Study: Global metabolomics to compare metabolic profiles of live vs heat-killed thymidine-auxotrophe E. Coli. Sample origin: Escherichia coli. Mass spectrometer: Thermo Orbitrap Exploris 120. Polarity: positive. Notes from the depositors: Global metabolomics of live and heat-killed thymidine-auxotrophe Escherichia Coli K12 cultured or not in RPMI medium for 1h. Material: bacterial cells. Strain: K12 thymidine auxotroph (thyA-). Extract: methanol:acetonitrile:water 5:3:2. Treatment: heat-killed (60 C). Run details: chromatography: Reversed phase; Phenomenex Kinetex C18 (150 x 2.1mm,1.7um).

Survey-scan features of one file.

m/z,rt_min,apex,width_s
73.532,1.06,1.2e5,40
170.096,1.06,7.0e4,65
111.020,1.07,9.2e5,4
111.550,1.07,1.0e5,62
223.988,1.07,3.5e5,32
331.916,1.07,3.9e4,60
80.050,1.07,6.3e4,12
92.522,1.07,3.9e4,47
83.038,1.08,5.9e4,11
154.990,1.08,3.9e5,11
201.008,1.08,3.6e5,53
97.515,1.08,3.0e5,3
219.019,1.09,6.6e4,51
68.994,1.09,1.2e5,2
183.988,1.09,5.0e4,34
227.201,1.10,4.0e4,62
141.114,1.11,5.8e5,3
199.169,1.11,3.5e4,64
85.084,1.12,7.6e4,47
180.990,1.12,5.7e4,64
252.071,1.12,4.3e4,42
77.999,1.13,1.8e5,2
68.994,1.13,9.8e4,1
130.967,1.14,1.2e5,50
112.520,1.14,3.8e4,4
267.268,1.14,3.5e4,63
159.969,1.15,3.3e5,8
90.507,1.15,2.3e5,4
82.022,1.15,4.2e4,4
155.003,1.16,6.7e4,49
199.988,1.16,2.1e5,51
184.986,1.16,1.9e5,5
102.536,1.16,4.3e4,14
68.993,1.17,1.0e5,7
176.972,1.18,3.0e5,3
83.038,1.18,5.3e4,1
176.972,1.19,2.9e5,2
176.013,1.19,7.2e4,61
167.999,1.20,6.9e4,58
90.507,1.21,2.3e5,3
219.047,1.21,7.7e4,60
101.096,1.21,7.6e4,53
202.078,1.21,8.7e5,16
77.999,1.21,2.0e5,5
131.974,1.21,1.8e5,7
91.028,1.21,9.8e4,31
184.986,1.22,1.7e5,1
148.977,1.22,1.3e5,47
81.521,1.23,7.1e5,3
181.996,1.23,6.0e4,6
176.972,1.24,3.1e5,5
145.035,1.24,4.1e4,54
90.507,1.25,2.5e5,9
77.999,1.25,1.7e5,2
87.081,1.25,9.4e4,39
71.029,1.25,3.8e4,14
182.985,1.25,8.2e5,8
141.959,1.25,7.2e5,10
184.986,1.25,2.0e5,2
156.966,1.25,7.7e4,49
102.034,1.26,4.7e5,3
159.969,1.26,3.6e5,2
99.531,1.26,2.8e5,12
148.019,1.26,3.6e4,59
171.993,1.26,2.1e5,50
77.999,1.27,1.7e5,2
130.008,1.28,5.1e4,57
81.521,1.28,7.3e5,4
82.537,1.28,6.0e5,9
68.994,1.29,8.8e4,3
83.038,1.29,6.3e4,11
269.284,1.29,3.3e4,50
141.114,1.29,5.7e5,11
176.972,1.30,3.0e5,3
170.488,1.30,6.2e4,59
100.510,1.30,4.4e5,4
131.974,1.30,1.8e5,3
77.999,1.30,1.6e5,1
102.034,1.31,4.2e5,2
154.990,1.31,3.7e5,4
182.029,1.31,7.3e4,39
179.493,1.32,4.0e4,32
186.131,1.33,6.2e4,53
111.020,1.34,7.3e5,3
77.999,1.34,1.8e5,2
68.993,1.34,1.0e5,4
223.064,1.34,6.6e4,54
81.521,1.34,7.2e5,6
154.990,1.34,3.3e5,2
184.986,1.34,1.8e5,9
119.086,1.34,1.7e5,61
249.957,1.34,4.3e4,25
100.042,1.34,3.6e4,8
131.974,1.35,1.7e5,3
159.969,1.35,3.6e5,10
176.972,1.35,3.1e5,2
236.939,1.35,4.6e4,46
102.034,1.36,4.9e5,3
121.065,1.36,9.5e4,58
181.996,1.36,5.7e4,3
